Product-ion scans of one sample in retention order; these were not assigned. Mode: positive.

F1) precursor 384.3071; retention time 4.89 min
123.116:150 131.000:160 149.130:147 158.928:143 184.073:177 185.154:150 199.158:164 204.057:153 240.898:143 280.878:164 288.885:201 290.198:140 295.182:136 308.912:160 309.230:136 316.746:140 318.835:150 323.175:188 325.378:181 359.248:140 361.268:157 384.307:999

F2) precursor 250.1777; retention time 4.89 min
96.995:442 103.015:336 116.003:410 121.031:279 127.036:344 127.114:459 138.965:270 149.057:287 156.981:426 158.928:385 167.025:270 182.947:270 184.964:328 196.021:483 198.928:999 202.976:369 212.917:459 214.927:344 216.939:688 230.937:303 233.990:360 234.949:941

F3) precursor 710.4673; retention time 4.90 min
184.081:108 249.183:108 261.845:105 329.053:128 351.401:149 357.054:114 399.337:149 436.280:117 437.190:999 438.002:105 438.194:652 439.194:128 468.227:99 471.179:131 488.875:128 503.295:108 517.792:140 544.027:128 545.768:102 557.277:99 564.792:143 589.271:117

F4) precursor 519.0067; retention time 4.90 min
100.071:359 197.080:316 296.253:323 305.141:316 381.240:331 395.482:381 399.051:359 424.463:395 427.723:323 432.495:395 432.801:402 442.486:374 449.068:352 451.498:999 454.140:381 480.037:431 480.494:431 498.527:374 499.002:345 507.491:331 507.547:410 508.484:352

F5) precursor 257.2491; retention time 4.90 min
98.978:355 102.055:380 105.076:421 110.972:347 116.933:421 133.066:405 156.974:595 179.943:454 196.932:330 198.927:875 200.904:347 216.929:347 218.937:371 231.088:388 234.925:347 234.954:339 236.946:999 237.107:429 252.949:339 252.971:413 253.940:363 254.959:347

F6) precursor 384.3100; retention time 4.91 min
136.077:135 174.983:132 194.098:168 217.099:132 228.949:168 233.899:120 239.942:156 241.900:147 250.280:138 277.161:123 280.828:114 282.882:123 312.906:147 320.292:114 322.875:120 328.885:168 331.213:171 332.009:126 336.868:117 341.173:273 350.973:141 384.307:999

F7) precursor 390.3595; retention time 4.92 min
112.093:232 116.070:167 132.101:179 149.011:253 218.073:163 245.078:216 253.088:241 256.119:179 269.140:249 277.214:228 284.293:498 285.296:196 305.833:257 306.355:171 310.875:179 328.139:167 328.319:999 329.320:208 330.167:216 336.905:216 372.353:167 390.356:367

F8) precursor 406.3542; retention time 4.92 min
177.020:261 177.050:267 180.953:273 197.131:304 218.913:335 238.174:360 256.268:323 269.104:403 273.853:410 284.866:261 287.123:348 291.935:285 292.020:348 300.291:999 302.281:341 320.349:379 323.221:273 328.943:261 341.237:254 343.202:285 344.313:583 406.353:403

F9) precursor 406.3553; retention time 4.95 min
104.104:193 125.002:189 132.098:185 135.017:201 140.955:178 144.071:216 159.114:189 176.133:155 247.728:212 278.859:166 290.886:163 294.292:193 296.256:269 298.933:193 300.288:999 301.291:458 331.075:182 344.311:560 345.325:265 367.194:201 373.894:246 406.350:280

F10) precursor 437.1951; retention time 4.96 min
148.083:91 205.107:86 271.931:99 279.088:95 280.909:91 286.116:101 289.995:89 290.914:114 292.884:91 298.920:89 302.894:99 314.856:105 324.277:91 337.132:110 360.857:89 366.874:103 393.836:120 395.195:105 396.220:89 399.239:99 399.864:107 437.192:999

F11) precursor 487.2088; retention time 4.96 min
162.946:179 165.057:149 195.063:999 196.065:202 210.088:189 214.169:155 220.092:185 227.111:179 273.129:152 274.131:433 275.138:820 276.135:251 279.138:241 327.956:169 348.930:159 355.808:149 381.213:155 399.441:202 410.847:152 412.825:155 469.197:311 470.194:175

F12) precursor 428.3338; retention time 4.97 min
59.063:230 112.009:215 171.049:215 177.000:290 184.073:235 185.032:135 191.145:185 192.032:180 212.899:195 230.043:135 261.151:275 269.072:165 271.128:170 295.197:160 314.870:180 328.867:210 342.742:115 345.133:235 349.153:145 402.265:160 412.364:165 428.333:999

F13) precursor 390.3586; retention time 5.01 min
102.091:217 122.924:299 146.121:282 149.021:576 155.056:261 210.942:282 240.929:315 245.149:250 251.941:299 267.283:261 269.138:407 284.295:396 287.152:348 287.943:228 288.148:223 297.902:228 312.875:282 328.320:999 329.312:217 364.025:223 372.879:266 390.361:597

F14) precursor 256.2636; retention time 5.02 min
112.990:597 124.003:708 131.003:735 147.041:930 149.013:652 171.033:569 177.055:638 189.041:638 191.095:916 195.138:666 198.936:583 201.009:666 202.234:749 210.968:888 211.063:569 216.940:805 220.934:680 233.923:722 236.948:999 240.272:624 252.947:958 252.974:611

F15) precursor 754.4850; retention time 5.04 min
184.072:239 340.279:999 341.284:215 342.304:215 364.944:202 415.252:184 432.880:190 437.181:190 438.185:325 450.798:233 477.260:251 484.194:215 484.790:251 535.170:239 567.294:215 584.828:288 587.081:239 611.287:245 612.871:349 647.221:245 671.629:215 752.350:227

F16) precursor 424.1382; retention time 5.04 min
98.974:615 167.025:676 184.121:645 243.027:676 277.177:615 289.178:692 291.191:692 299.900:784 300.896:999 315.035:630 315.127:645 317.944:630 329.235:661 331.210:799 337.204:768 341.186:768 341.239:722 345.032:630 350.894:891 359.241:630 378.852:815 380.910:645

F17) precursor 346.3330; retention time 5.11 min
87.060:98 91.060:123 98.032:105 102.091:229 118.924:105 146.105:100 158.929:105 162.015:136 167.082:100 213.937:159 240.260:108 240.892:108 241.260:144 249.114:116 284.294:999 285.296:496 286.059:118 290.896:146 291.090:144 320.823:154 328.318:606 346.330:750

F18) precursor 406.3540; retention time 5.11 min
100.109:221 109.106:252 114.946:273 185.040:237 193.086:226 224.887:221 242.045:263 242.203:221 242.922:641 256.266:468 262.918:231 286.931:226 300.290:952 301.287:289 302.887:242 304.933:310 329.892:231 330.008:226 343.199:247 344.316:479 360.422:252 406.358:999

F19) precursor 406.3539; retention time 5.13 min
114.098:198 146.120:177 176.124:160 195.092:150 238.162:167 240.266:147 256.261:297 267.892:160 275.845:150 282.157:160 294.835:147 296.251:280 300.286:999 300.997:170 301.293:222 304.839:174 313.139:170 338.184:160 341.245:160 344.312:355 345.319:262 406.349:644

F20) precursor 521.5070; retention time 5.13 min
151.026:579 176.986:579 195.006:530 221.035:654 222.047:518 251.168:493 288.976:863 313.879:666 321.390:641 323.272:481 332.782:666 339.982:999 340.272:641 341.286:506 349.090:579 364.907:555 384.697:604 386.466:579 402.001:518 458.112:530 474.116:962 475.021:641

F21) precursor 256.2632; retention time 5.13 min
99.079:369 133.099:512 134.029:411 135.078:638 147.116:353 158.924:344 169.052:386 176.939:378 194.995:420 199.924:386 200.927:353 200.947:361 213.001:403 216.949:378 218.949:395 222.931:512 222.973:445 236.945:613 240.047:420 240.939:386 252.941:428 256.264:999

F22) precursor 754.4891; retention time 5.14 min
120.011:76 164.014:79 184.072:162 186.084:59 193.111:56 211.060:64 253.890:92 267.118:74 328.907:83 340.282:999 341.284:163 342.275:64 343.287:56 389.098:53 437.194:156 438.188:74 512.831:74 585.286:55 588.099:65 638.880:64 640.786:64 693.553:68

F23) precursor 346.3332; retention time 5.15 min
102.092:76 136.863:45 148.960:49 170.101:42 240.232:60 240.266:64 244.229:50 251.203:67 255.302:44 263.890:50 284.294:999 285.300:151 304.857:44 305.868:48 326.772:43 328.314:67

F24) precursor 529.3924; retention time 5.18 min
114.946:298 119.089:318 140.146:305 226.099:324 267.066:305 269.039:331 292.898:279 328.179:266 342.266:506 347.676:292 388.808:279 437.187:999 438.191:694 439.189:292 448.184:279 457.861:266 460.504:344 473.138:279 483.397:305 484.361:363 502.671:266 529.387:363

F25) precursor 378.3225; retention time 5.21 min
90.108:242 97.991:268 107.967:263 108.917:263 130.998:258 131.021:321 195.175:279 221.923:237 226.239:342 226.899:237 236.963:242 242.239:237 268.218:263 286.271:999 286.306:279 287.272:284 298.270:237 310.127:279 314.302:389 317.242:294 356.235:294 378.319:447

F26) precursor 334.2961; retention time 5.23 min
68.953:136 95.087:185 104.068:202 111.083:133 114.961:124 132.103:372 174.061:202 175.930:130 190.041:141 212.232:121 242.246:999 243.250:347 256.263:141 269.934:170 272.253:127 275.122:147 275.264:127 286.275:566 293.130:176 299.911:179 316.294:124 334.297:401

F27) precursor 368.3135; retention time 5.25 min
96.092:754 110.068:771 133.055:929 138.024:684 145.946:684 149.132:999 215.055:824 215.887:947 223.127:806 228.904:649 238.122:789 239.872:701 248.079:613 250.970:999 269.140:613 285.139:964 290.276:684 295.911:736 314.228:613 328.381:806 330.883:929 343.236:578

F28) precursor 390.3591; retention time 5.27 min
132.102:285 135.033:143 146.114:159 149.024:321 196.205:159 212.212:165 245.913:149 251.121:195 255.890:143 259.130:149 262.989:162 284.295:578 300.883:152 305.670:140 323.261:182 325.999:149 328.319:999 329.316:551 330.333:169 331.028:162 388.337:149 390.354:762

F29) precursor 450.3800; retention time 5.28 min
59.949:114 136.933:116 161.044:93 161.130:93 183.100:131 184.070:103 212.232:101 235.072:114 238.254:93 239.191:114 256.285:95 257.267:93 257.966:97 300.288:999 301.294:223 311.259:93 341.231:97 360.256:91 372.845:93 388.342:348 410.839:95 450.379:550

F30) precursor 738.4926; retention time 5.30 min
119.083:82 124.988:100 147.082:88 182.850:71 200.910:71 312.035:84 317.274:65 324.295:69 368.315:72 381.147:67 437.193:999 438.196:251 439.206:84 452.319:82 506.826:96 534.867:92 568.266:82 596.512:69 622.759:88 650.687:67 695.507:76 701.474:67

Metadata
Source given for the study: Bryozoan and Tunicates
Mass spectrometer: maXis
Study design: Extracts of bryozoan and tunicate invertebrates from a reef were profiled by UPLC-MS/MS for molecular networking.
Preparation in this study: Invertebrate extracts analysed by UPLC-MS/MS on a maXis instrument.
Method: UPLC-MS/MS, maXis
Material: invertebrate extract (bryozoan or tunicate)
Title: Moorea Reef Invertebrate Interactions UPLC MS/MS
